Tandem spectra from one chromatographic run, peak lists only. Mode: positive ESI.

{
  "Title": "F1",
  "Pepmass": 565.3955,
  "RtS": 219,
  "mz": [565.395, 547.366, 529.377, 495.298, 477.681, 448.914, 448.152, 437.015, 424.956, 381.004, 356.149, 346.228, 344.193, 259.005, 235.030, 234.929, 229.133, 191.067, 181.128, 179.071, 175.117, 159.086, 158.099, 155.082, 144.086, 133.099],
  "y": [999, 69, 56, 50, 57, 51, 50, 63, 50, 55, 53, 60, 51, 50, 50, 51, 50, 55, 50, 56, 91, 50, 54, 50, 75, 52]
}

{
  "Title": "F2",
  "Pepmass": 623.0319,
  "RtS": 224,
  "mz": [623.033, 559.018, 558.019, 541.011, 540.005, 478.986, 477.988, 475.993, 457.985, 455.986, 415.972, 413.976, 395.962, 393.970, 371.965, 353.954, 351.958, 349.965, 331.954, 309.951, 292.928, 291.941, 289.941, 287.942, 274.932, 269.938, 245.939, 125.994],
  "y": [933, 51, 330, 105, 999, 60, 412, 206, 56, 206, 131, 156, 54, 248, 40, 41, 84, 45, 147, 36, 37, 58, 62, 52, 36, 36, 40, 55]
}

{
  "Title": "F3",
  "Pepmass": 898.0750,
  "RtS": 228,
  "mz": [644.033, 643.943, 543.284, 473.096, 278.120, 278.049, 277.045, 276.996, 276.955, 255.070, 205.083, 185.098],
  "y": [178, 83, 59, 50, 65, 152, 999, 95, 72, 72, 50, 51]
}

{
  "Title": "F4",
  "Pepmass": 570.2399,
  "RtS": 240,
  "mz": [570.239, 554.289, 553.240, 553.185, 552.220, 552.152, 550.190, 547.194, 536.229, 535.149, 534.223, 519.241, 516.194, 498.211, 491.335, 491.274, 479.110, 447.267, 429.257, 411.255, 411.216, 390.239, 242.005, 213.127, 189.128, 169.091, 169.067, 148.009],
  "y": [999, 35, 60, 42, 88, 31, 31, 29, 40, 38, 67, 31, 31, 37, 38, 36, 32, 43, 60, 36, 37, 27, 28, 29, 31, 28, 31, 88]
}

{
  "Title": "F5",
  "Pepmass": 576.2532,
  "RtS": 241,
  "mz": [576.257, 574.221, 573.210, 572.244, 570.252, 522.210, 496.280, 474.106, 462.272, 447.297, 446.247, 384.167, 335.243, 317.222, 290.106, 253.150, 251.180, 244.019, 227.159, 214.155, 213.160, 160.084, 151.109, 131.051, 126.030],
  "y": [999, 73, 42, 35, 44, 80, 33, 35, 58, 32, 38, 33, 123, 47, 32, 43, 39, 35, 34, 32, 50, 40, 36, 42, 31]
}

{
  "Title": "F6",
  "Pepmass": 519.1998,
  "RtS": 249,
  "mz": [519.198, 517.299, 516.282, 417.255, 407.158, 353.251, 337.248, 311.159, 304.148, 296.035, 260.134, 253.193, 213.169, 176.085, 170.054, 147.108, 143.098, 136.079, 123.072],
  "y": [999, 25, 28, 46, 31, 24, 40, 28, 24, 27, 24, 28, 42, 24, 30, 29, 28, 29, 31]
}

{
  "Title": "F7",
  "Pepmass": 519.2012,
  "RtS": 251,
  "mz": [519.199, 484.238, 462.267, 338.253, 337.244, 319.226, 293.198, 262.080, 235.111, 227.177, 213.169, 213.114, 209.136, 209.072, 208.062, 201.168, 199.152, 199.099, 193.093, 173.140, 159.115, 150.002, 148.005, 146.111, 144.081, 142.941, 131.082, 126.023],
  "y": [999, 52, 175, 81, 136, 68, 63, 63, 53, 54, 78, 54, 60, 68, 323, 72, 143, 92, 60, 54, 57, 54, 300, 72, 61, 67, 67, 209]
}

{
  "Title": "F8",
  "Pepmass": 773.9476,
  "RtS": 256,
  "mz": [517.302, 516.298, 500.284, 499.291, 498.287, 482.280, 481.281, 480.277, 464.268, 463.269, 462.266, 338.256, 337.251, 319.243],
  "y": [32, 105, 29, 89, 286, 40, 133, 440, 93, 313, 999, 44, 160, 35]
}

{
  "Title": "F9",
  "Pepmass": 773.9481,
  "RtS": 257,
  "mz": [517.302, 516.299, 500.286, 499.289, 498.287, 482.278, 481.280, 480.276, 464.267, 463.270, 462.266, 338.255, 337.252, 319.243],
  "y": [32, 100, 28, 87, 284, 41, 146, 467, 89, 309, 999, 42, 162, 30]
}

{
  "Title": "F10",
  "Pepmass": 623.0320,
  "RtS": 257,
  "mz": [623.032, 559.021, 558.016, 541.008, 540.006, 478.982, 477.989, 475.993, 457.986, 455.987, 415.973, 413.976, 393.969, 373.964, 353.957, 351.960, 331.955, 289.944, 287.950, 269.939, 204.975, 125.994],
  "y": [999, 44, 312, 121, 965, 48, 378, 209, 58, 185, 137, 126, 211, 43, 52, 97, 115, 63, 42, 36, 36, 37]
}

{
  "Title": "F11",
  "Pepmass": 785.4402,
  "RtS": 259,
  "mz": [540.282, 540.242, 539.283, 539.198, 538.279, 538.166, 522.272, 521.267, 520.274, 516.294, 503.257, 502.266, 499.285, 498.289, 484.234, 482.275, 481.279, 480.277, 464.270, 463.272, 462.265, 462.171, 413.270, 395.247, 338.261, 337.255, 319.246, 208.069],
  "y": [127, 55, 374, 25, 942, 40, 25, 71, 246, 96, 36, 99, 78, 232, 35, 37, 105, 336, 82, 269, 999, 66, 120, 40, 45, 190, 35, 25]
}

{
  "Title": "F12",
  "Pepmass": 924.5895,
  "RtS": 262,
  "mz": [923.021, 922.015, 517.304, 516.301, 514.313, 500.289, 499.286, 498.289, 482.279, 481.282, 480.276, 465.267, 464.267, 463.269, 462.264, 373.267, 355.261, 338.256, 337.252, 319.240, 208.065, 126.025],
  "y": [26, 119, 33, 76, 53, 20, 61, 221, 72, 237, 801, 33, 104, 331, 999, 20, 23, 49, 199, 51, 49, 33]
}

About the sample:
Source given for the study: animalia
Acquired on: maXis
Preparation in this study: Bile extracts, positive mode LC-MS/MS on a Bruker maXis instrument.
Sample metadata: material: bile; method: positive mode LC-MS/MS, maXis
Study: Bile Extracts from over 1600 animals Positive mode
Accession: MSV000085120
